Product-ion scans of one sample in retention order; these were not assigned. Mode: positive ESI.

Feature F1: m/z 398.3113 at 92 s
Ion m/z = 45.044,55.927,85.030,160.039,226.837,271.772,316.231,354.277,380.316,398.307
Rel. Int. = 25,4,6,4,6,5,6,6,7,100

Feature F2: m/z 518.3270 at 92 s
Ion m/z = 71.089,86.097,104.105,146.984,176.992,313.268,459.246,459.337,502.343,518.324
Rel. Int. = 11,25,75,23,4,26,100,7,5,16

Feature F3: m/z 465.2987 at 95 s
Ion m/z = 74.942,111.969,117.104,140.122,343.922,381.245,381.299,447.400,463.516,465.305
Rel. Int. = 14,12,15,10,10,53,10,11,10,100

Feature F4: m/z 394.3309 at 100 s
Ion m/z = 71.083,83.082,85.066,89.055,91.054,149.136,195.108,231.244,253.195,358.344
Rel. Int. = 36,100,34,59,49,18,36,11,21,42

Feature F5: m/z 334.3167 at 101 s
Ion m/z = 44.053,46.067,58.067,65.037,81.069,92.062,110.057,110.892,147.089,242.270
Rel. Int. = 67,24,74,55,36,90,77,21,45,100

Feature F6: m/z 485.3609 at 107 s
Ion m/z = 105.070,194.041,304.334,321.360,322.071,322.122,387.060,430.083,434.777,485.360
Rel. Int. = 15,13,22,18,23,13,13,20,13,100

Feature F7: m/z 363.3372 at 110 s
Ion m/z = 81.074,95.082,149.109,158.970,216.085,345.326,345.411,346.322,347.349,363.337
Rel. Int. = 8,15,73,8,8,100,10,7,9,16

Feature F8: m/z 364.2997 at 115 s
Ion m/z = 57.068,108.060,149.109,150.110,179.145,262.212,345.318,345.361,346.329,347.125
Rel. Int. = 7,4,100,14,13,8,8,6,47,5

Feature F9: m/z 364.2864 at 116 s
Ion m/z = 77.970,149.106,149.150,149.191,150.108,155.062,164.105,236.224,239.868,346.325
Rel. Int. = 12,32,17,10,75,17,22,14,13,100

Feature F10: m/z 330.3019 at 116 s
Ion m/z = 64.978,74.060,105.066,109.106,148.001,149.021,149.065,282.287,296.907,312.332
Rel. Int. = 32,100,53,41,20,82,21,64,16,28

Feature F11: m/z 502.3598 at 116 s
Ion m/z = 55.042,67.059,178.053,213.887,322.272,392.959,403.795,484.331,498.992,502.360
Rel. Int. = 12,17,12,7,9,10,29,29,7,100

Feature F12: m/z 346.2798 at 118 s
Ion m/z = 60.043,91.056,106.080,124.097,135.040,177.166,254.298,298.301,322.803,331.810
Rel. Int. = 100,40,26,28,36,26,33,31,21,94

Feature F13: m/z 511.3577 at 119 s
Ion m/z = 61.083,104.108,105.112,184.071,185.070,379.670,411.262,493.340,493.394,511.357
Rel. Int. = 5,60,11,100,12,7,5,20,5,18

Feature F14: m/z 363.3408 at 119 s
Ion m/z = 68.993,136.864,147.086,149.104,187.054,207.938,288.271,345.323,358.376,363.345
Rel. Int. = 18,17,12,100,9,19,12,72,9,85

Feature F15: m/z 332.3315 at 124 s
Ion m/z = 43.015,58.066,74.063,91.057,91.084,149.056,149.175,240.276,292.753,332.334
Rel. Int. = 29,14,11,51,19,86,10,17,11,100

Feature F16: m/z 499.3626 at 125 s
Ion m/z = 40.061,90.974,158.961,187.040,199.132,340.140,408.026,417.256,481.349,499.366
Rel. Int. = 6,17,13,6,11,6,5,4,12,100

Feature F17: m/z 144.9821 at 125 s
Ion m/z = 62.928,62.953,62.978,103.959,103.987,114.085,130.030,141.882
Rel. Int. = 100,12,9,13,13,8,12,7

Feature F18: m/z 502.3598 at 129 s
Ion m/z = 110.842,178.070,256.974,285.151,297.152,350.107,355.385,466.384,484.339,502.358
Rel. Int. = 3,2,3,2,4,3,2,6,4,100

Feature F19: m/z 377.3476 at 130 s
Ion m/z = 121.069,149.105,180.122,231.062,274.301,351.925,357.019,359.341,360.330,377.348
Rel. Int. = 9,58,5,4,7,3,3,100,4,61

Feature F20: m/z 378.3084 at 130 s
Ion m/z = 62.081,98.104,149.098,240.891,241.245,242.802,256.760,288.883,290.046,360.337
Rel. Int. = 9,11,28,8,24,26,9,16,10,100

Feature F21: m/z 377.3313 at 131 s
Ion m/z = 149.105,149.166,150.123,273.796,278.167,359.343,359.408,359.701,360.740,360.795
Rel. Int. = 54,7,7,5,5,100,12,5,7,5

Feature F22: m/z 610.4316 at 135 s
Ion m/z = 233.122,252.285,311.253,311.307,401.785,402.719,404.704,495.654,550.419,610.428
Rel. Int. = 7,3,13,3,3,6,3,4,5,100

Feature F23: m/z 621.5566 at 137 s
Ion m/z = 133.082,197.949,305.264,322.260,322.349,326.181,334.138,382.810,434.868,563.933
Rel. Int. = 15,18,9,100,15,22,19,11,13,26

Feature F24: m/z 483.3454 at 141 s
Ion m/z = 45.032,196.129,259.819,263.194,263.239,277.135,322.209,392.122,437.252,483.346
Rel. Int. = 23,15,8,18,12,11,9,12,11,100

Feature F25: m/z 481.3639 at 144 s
Ion m/z = 108.054,147.157,173.223,301.754,324.748,373.187,397.292,447.201,464.454,481.362
Rel. Int. = 18,4,3,3,6,10,6,3,9,100

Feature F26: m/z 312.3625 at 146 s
Ion m/z = 82.868,85.100,101.057,101.105,127.106,248.745,278.886,296.231,302.375,312.364
Rel. Int. = 4,7,35,4,4,4,4,4,4,100

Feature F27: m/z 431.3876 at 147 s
Ion m/z = 55.053,59.068,65.927,71.082,151.077,165.091,191.104,313.334,375.931,431.384
Rel. Int. = 14,10,8,15,13,100,27,9,11,63

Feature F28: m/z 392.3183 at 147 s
Ion m/z = 69.069,69.093,84.082,88.053,88.120,109.090,230.053,372.656,375.272
Rel. Int. = 13,4,19,100,12,4,4,4,4

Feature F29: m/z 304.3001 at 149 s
Ion m/z = 43.052,68.911,80.049,91.056,122.148,165.070,203.137,217.160,292.781,296.251
Rel. Int. = 19,10,100,58,11,9,17,53,15,11

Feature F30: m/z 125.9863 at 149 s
Ion m/z = 40.970,41.023,43.030,52.012,64.026,84.053,84.963,109.080,109.121
Rel. Int. = 38,9,9,9,8,20,100,42,26

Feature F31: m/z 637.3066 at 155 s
Ion m/z = 337.026,393.082,469.124,525.180,581.241,581.454,582.255,637.305
Rel. Int. = 7,9,3,26,100,4,3,40

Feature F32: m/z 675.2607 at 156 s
Ion m/z = 77.960,158.054,226.941,390.785,407.701,476.303,527.333,552.207,634.713,675.261
Rel. Int. = 5,4,4,4,7,4,5,4,4,100

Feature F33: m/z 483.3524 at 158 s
Ion m/z = 53.035,68.046,89.060,95.095,148.072,199.059,234.224,237.772,284.864,483.358
Rel. Int. = 5,5,16,16,7,8,4,5,12,100

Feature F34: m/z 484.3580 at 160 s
Ion m/z = 120.992,136.078,179.102,187.031,188.036,227.097,256.293,272.125,321.272,484.359
Rel. Int. = 34,15,12,28,12,11,10,14,33,100

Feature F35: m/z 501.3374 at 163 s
Ion m/z = 132.009,159.054,169.209,211.850,232.084,239.777,249.008,449.658,483.315,501.333
Rel. Int. = 7,9,8,9,7,7,7,7,13,100

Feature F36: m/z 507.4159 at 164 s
Ion m/z = 45.045,46.047,47.036,123.129,154.840,219.126,270.272,343.317,464.740,507.416
Rel. Int. = 100,9,4,5,4,5,3,10,4,12

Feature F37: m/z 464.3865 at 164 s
Ion m/z = 83.084,136.089,164.081,165.092,165.149,185.168,189.093,205.122,428.363
Rel. Int. = 4,5,28,54,4,4,5,8,100

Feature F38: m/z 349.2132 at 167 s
Ion m/z = 57.073,85.100,106.135,125.878,179.141,202.051,241.765,271.095,272.316,339.885
Rel. Int. = 37,72,25,28,100,18,20,22,18,37

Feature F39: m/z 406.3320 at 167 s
Ion m/z = 91.885,101.057,249.715,286.088,289.246,295.813,303.902,362.288,362.945,406.330
Rel. Int. = 10,31,11,10,21,9,11,9,11,100

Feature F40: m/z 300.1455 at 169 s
Ion m/z = 95.088,106.064,137.100,141.045,164.048,196.097,212.136,226.099,241.122,300.145
Rel. Int. = 21,99,18,25,24,28,20,47,20,100

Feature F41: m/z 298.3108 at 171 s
Ion m/z = 43.056,57.072,95.089,116.105,116.136,158.151,186.192,197.112,211.130,256.259
Rel. Int. = 100,30,30,56,20,85,16,65,19,36

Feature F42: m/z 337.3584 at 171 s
Ion m/z = 43.052,74.881,80.048,86.878,106.048,175.017,199.020,216.896,238.044,337.358
Rel. Int. = 26,9,7,7,6,6,23,6,12,100

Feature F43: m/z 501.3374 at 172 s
Ion m/z = 59.019,59.059,59.090,70.943,197.779,204.072,205.191,365.951,483.348,484.930
Rel. Int. = 29,100,33,29,35,37,37,31,40,31

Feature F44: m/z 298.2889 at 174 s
Ion m/z = 59.052,61.047,73.057,102.089,104.052,140.135,141.986,144.173,158.155,228.232
Rel. Int. = 100,47,22,98,39,18,22,48,34,23

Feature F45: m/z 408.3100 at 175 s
Ion m/z = 70.061,81.019,94.025,123.065,162.144,164.100,178.129,178.890,250.178,278.205
Rel. Int. = 80,98,41,34,38,40,30,30,100,31

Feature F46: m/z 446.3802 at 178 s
Ion m/z = 57.071,71.084,95.097,137.133,150.099,165.087,166.091,180.097,200.111,206.118
Rel. Int. = 26,100,25,40,52,47,34,58,63,24

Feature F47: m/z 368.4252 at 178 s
Ion m/z = 45.034,71.091,95.083,101.058,120.163,218.923,230.232,250.005,317.154,368.430
Rel. Int. = 37,9,8,7,4,4,5,13,11,100

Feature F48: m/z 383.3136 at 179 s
Ion m/z = 56.051,58.074,69.040,121.070,132.970,169.041,169.075,273.320,367.393,383.311
Rel. Int. = 42,14,40,41,15,49,12,10,10,100

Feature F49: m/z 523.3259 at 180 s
Ion m/z = 166.069,181.051,181.085,285.240,305.276,365.274,381.307,434.335,463.300,464.302
Rel. Int. = 9,35,13,13,9,10,14,11,100,14

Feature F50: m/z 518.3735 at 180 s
Ion m/z = 159.062,265.235,381.296,381.386,395.067,441.324,482.361,492.299,501.045,501.370
Rel. Int. = 91,20,100,20,30,26,19,21,17,20

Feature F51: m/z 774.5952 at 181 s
Ion m/z = 89.055,125.858,133.089,149.854,221.130,265.169,614.513,755.630,757.577,774.600
Rel. Int. = 100,31,58,35,30,69,28,33,42,52

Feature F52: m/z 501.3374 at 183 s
Ion m/z = 86.095,158.026,164.892,180.013,191.109,383.946,473.339,481.581,483.290,483.351
Rel. Int. = 100,37,45,39,61,39,77,44,99,66

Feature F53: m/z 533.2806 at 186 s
Ion m/z = 45.042,121.068,267.168,312.717,369.198,404.391,425.105,485.575,517.261,533.274
Rel. Int. = 28,8,16,7,10,9,7,7,10,100

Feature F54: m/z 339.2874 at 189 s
Ion m/z = 69.067,81.072,101.019,106.065,117.839,159.115,163.162,173.151,224.860,296.866
Rel. Int. = 100,23,30,51,19,26,18,17,17,27

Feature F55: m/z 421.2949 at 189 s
Ion m/z = 55.057,109.097,217.195,230.219,295.674,339.282,339.775,363.330,412.786,421.296
Rel. Int. = 17,13,18,16,6,12,6,7,8,100

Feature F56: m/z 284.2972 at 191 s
Ion m/z = 43.053,46.069,71.085,102.094,116.105,116.127,122.098,157.146,204.938,284.296
Rel. Int. = 36,43,30,39,56,19,27,15,15,100

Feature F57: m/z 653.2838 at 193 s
Ion m/z = 99.027,255.092,294.163,296.255,353.000,417.141,435.318,541.161,597.220,653.289
Rel. Int. = 14,13,12,22,31,15,18,35,77,100

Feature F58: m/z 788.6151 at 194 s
Ion m/z = 45.035,71.089,89.058,175.090,175.127,177.107,388.861,474.303,669.325,771.595
Rel. Int. = 49,25,100,73,26,91,40,62,32,27

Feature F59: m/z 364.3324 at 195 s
Ion m/z = 102.089,109.097,117.988,126.068,139.079,150.125,197.141,273.150,294.311,364.333
Rel. Int. = 4,12,4,19,18,5,4,4,14,100

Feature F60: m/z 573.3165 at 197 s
Ion m/z = 71.064,164.010,171.117,186.115,256.095,362.082,498.376,505.333,505.447,527.303
Rel. Int. = 11,10,14,7,18,8,9,100,10,8

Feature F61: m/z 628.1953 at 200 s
Ion m/z = 73.049,223.065,266.994,281.048,297.078,341.016,355.070,356.067,371.097,429.085
Rel. Int. = 10,22,11,13,4,17,100,4,14,10

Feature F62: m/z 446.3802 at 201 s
Ion m/z = 67.059,71.047,101.054,120.093,163.075,164.086,165.090,179.105,205.117,428.363
Rel. Int. = 8,9,9,8,6,22,100,9,19,65

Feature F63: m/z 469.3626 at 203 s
Ion m/z = 144.094,147.961,156.978,186.075,187.066,189.100,305.245,409.348,452.121,469.363
Rel. Int. = 12,14,4,16,21,4,6,22,3,100

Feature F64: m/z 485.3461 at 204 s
Ion m/z = 127.910,134.949,192.138,193.945,225.153,302.715,384.159,385.929,447.548,467.330
Rel. Int. = 62,45,41,49,43,100,46,41,54,84

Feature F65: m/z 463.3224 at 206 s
Ion m/z = 122.160,130.082,165.107,198.936,239.192,257.103,309.142,354.050,449.161,463.325
Rel. Int. = 10,12,34,13,12,12,10,10,15,100

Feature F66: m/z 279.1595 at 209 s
Ion m/z = 70.085,83.048,83.083,111.880,131.086,149.022,149.086,173.099,225.809,276.216
Rel. Int. = 5,8,5,5,20,100,7,4,5,5

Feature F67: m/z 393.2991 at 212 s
Ion m/z = 93.072,144.009,145.115,148.057,149.021,217.853,263.306,285.796,369.089,380.845
Rel. Int. = 21,22,23,40,100,31,20,23,29,25

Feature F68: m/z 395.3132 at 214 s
Ion m/z = 40.002,62.970,129.147,146.947,209.988,210.018,308.960,324.362,391.262,395.314
Rel. Int. = 11,10,12,13,20,11,10,31,10,100

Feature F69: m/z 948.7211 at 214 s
Ion m/z = 45.036,89.061,133.084,140.133,177.107,195.124,341.349,931.686,932.672,948.716
Rel. Int. = 5,23,12,5,17,11,11,19,12,100

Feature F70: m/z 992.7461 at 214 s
Ion m/z = 79.035,155.172,177.106,198.126,221.135,395.275,718.433,916.771,975.720,992.739
Rel. Int. = 12,26,23,12,11,17,29,16,25,100

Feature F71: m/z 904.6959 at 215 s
Ion m/z = 43.051,89.057,133.087,177.105,221.131,265.164,309.187,385.375,887.659,904.692
Rel. Int. = 19,61,59,20,23,27,19,17,45,100

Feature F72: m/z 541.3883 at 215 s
Ion m/z = 108.881,195.173,219.152,290.917,318.967,320.956,343.219,423.321,458.261,541.394
Rel. Int. = 5,29,10,7,5,6,7,15,5,100

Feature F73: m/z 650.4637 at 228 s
Ion m/z = 44.049,62.060,97.032,184.059,184.100,184.206,202.074,220.081,430.385,553.373
Rel. Int. = 10,5,7,100,15,4,28,29,4,4

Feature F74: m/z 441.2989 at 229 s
Ion m/z = 59.062,81.072,81.875,129.049,152.181,232.731,301.200,309.165,315.160,356.790
Rel. Int. = 100,14,21,40,10,14,14,15,16,10

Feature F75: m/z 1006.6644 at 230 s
Ion m/z = 599.322,635.251,653.259,709.318,747.369,765.388,803.431,821.453,906.764,1006.659
Rel. Int. = 33,29,39,85,38,100,18,49,28,100

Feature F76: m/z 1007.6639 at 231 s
Ion m/z = 653.255,654.256,691.319,709.320,710.331,765.387,766.389,821.458,822.447,1007.671
Rel. Int. = 55,49,46,93,71,100,93,41,49,78

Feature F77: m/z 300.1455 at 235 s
Ion m/z = 45.035,81.984,91.034,92.053,93.111,93.972,106.068,140.082,274.281,300.141
Rel. Int. = 10,7,24,5,5,5,47,23,6,100

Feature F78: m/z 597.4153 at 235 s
Ion m/z = 174.036,228.154,232.127,248.832,313.073,351.965,416.028,426.683,537.539,597.417
Rel. Int. = 5,13,5,6,5,6,15,5,6,100

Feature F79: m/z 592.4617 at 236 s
Ion m/z = 81.069,83.089,115.045,161.131,241.187,247.233,264.122,395.362,444.692,560.688
Rel. Int. = 27,33,29,61,34,40,27,100,28,24

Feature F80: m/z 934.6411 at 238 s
Ion m/z = 471.238,527.299,581.239,637.299,675.351,693.363,731.418,749.423,805.491,934.651
Rel. Int. = 32,63,15,59,45,100,54,87,13,31

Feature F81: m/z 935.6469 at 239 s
Ion m/z = 415.180,527.299,581.238,582.243,637.297,693.358,694.370,732.426,749.433,750.429
Rel. Int. = 45,81,63,47,61,100,69,52,47,89

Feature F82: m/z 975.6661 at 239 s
Ion m/z = 59.061,116.925,316.115,364.372,375.862,451.293,556.693,566.817,845.447,908.465
Rel. Int. = 100,7,10,6,10,16,6,8,6,12

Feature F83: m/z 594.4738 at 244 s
Ion m/z = 57.076,83.081,109.098,119.083,135.115,147.115,161.126,243.203,288.946,397.384
Rel. Int. = 9,6,17,8,21,26,11,7,6,100

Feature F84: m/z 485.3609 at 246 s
Ion m/z = 69.047,109.847,173.056,219.119,257.909,306.308,326.284,366.106,467.344,485.359
Rel. Int. = 37,11,29,10,10,11,18,14,14,100

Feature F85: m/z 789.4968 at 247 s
Ion m/z = 89.054,175.129,254.884,347.095,389.945,486.328,581.915,605.480,756.575,789.492
Rel. Int. = 28,15,7,8,11,9,9,14,8,100

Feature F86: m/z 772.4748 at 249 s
Ion m/z = 110.125,123.116,185.054,227.169,354.862,394.291,462.362,583.170,617.234,772.474
Rel. Int. = 7,6,6,21,7,6,8,6,6,100

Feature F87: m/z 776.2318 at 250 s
Ion m/z = 149.048,223.066,266.999,281.050,297.074,341.010,355.068,371.101,429.092,445.121
Rel. Int. = 18,45,21,60,19,35,100,78,75,28

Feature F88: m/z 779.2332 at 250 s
Ion m/z = 223.063,282.042,343.028,356.069,357.065,358.069,374.096,431.091,432.085,448.105
Rel. Int. = 65,66,65,64,70,75,61,65,100,62

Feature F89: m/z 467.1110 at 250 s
Ion m/z = 72.082,128.147,204.022,228.022,228.064,230.042,318.081,319.069,403.161,467.107
Rel. Int. = 22,7,7,31,9,11,8,9,19,100

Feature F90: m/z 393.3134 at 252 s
Ion m/z = 69.069,81.071,121.094,125.130,142.073,171.110,200.113,211.118,268.183,393.309
Rel. Int. = 28,28,30,19,31,20,22,23,100,18

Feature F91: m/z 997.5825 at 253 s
Ion m/z = 134.088,295.199,328.183,335.831,438.474,732.745,732.845,813.443,841.227,997.574
Rel. Int. = 9,7,6,6,6,23,6,9,6,100

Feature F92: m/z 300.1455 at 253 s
Ion m/z = 88.056,93.053,106.062,134.995,135.021,153.920,223.842,270.088,282.131,300.143
Rel. Int. = 14,10,100,18,13,11,9,9,52,79

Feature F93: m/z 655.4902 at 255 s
Ion m/z = 283.195,362.685,375.246,381.239,382.873,435.733,438.312,482.923,620.513,655.490
Rel. Int. = 6,6,5,4,4,8,5,3,4,100

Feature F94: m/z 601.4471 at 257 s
Ion m/z = 163.849,200.953,280.883,326.000,428.990,534.759,534.987,583.252,583.449,601.444
Rel. Int. = 26,18,16,11,11,15,11,10,21,100

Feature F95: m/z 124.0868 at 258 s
Ion m/z = 42.034,42.052,83.057,107.055,117.061
Rel. Int. = 100,30,11,41,15

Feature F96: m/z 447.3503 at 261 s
Ion m/z = 71.085,149.025,164.083,165.088,172.098,261.143,325.388,429.393,433.915,437.021
Rel. Int. = 22,100,14,9,20,9,11,21,11,17

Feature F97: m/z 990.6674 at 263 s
Ion m/z = 259.173,471.202,637.266,639.390,693.324,694.336,731.396,749.396,787.443,990.659
Rel. Int. = 6,7,17,10,35,6,6,6,8,100

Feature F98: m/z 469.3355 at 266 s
Ion m/z = 45.035,114.057,148.155,150.837,189.020,314.369,329.175,413.356,451.853,466.216
Rel. Int. = 33,29,8,8,64,8,100,14,13,9

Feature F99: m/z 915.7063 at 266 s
Ion m/z = 43.062,59.053,117.091,467.356,467.421,469.334,469.493,470.434,626.836,687.254
Rel. Int. = 6,17,8,4,5,100,5,10,6,6

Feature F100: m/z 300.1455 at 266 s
Ion m/z = 79.106,81.068,87.062,93.055,101.988,106.068,255.962,282.144,282.173,300.142
Rel. Int. = 14,36,26,78,10,100,22,27,19,82

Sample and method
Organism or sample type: Canis lupus familiaris
Run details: method: LC-QTOF CSH column, positive mode, MS/MS; material: colon contents (pooled)
Data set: Metabolomics Workbench ST000328 - GNPS - Primary metabolites at different points along dog gastrointestinal tract (CSH chromatography)
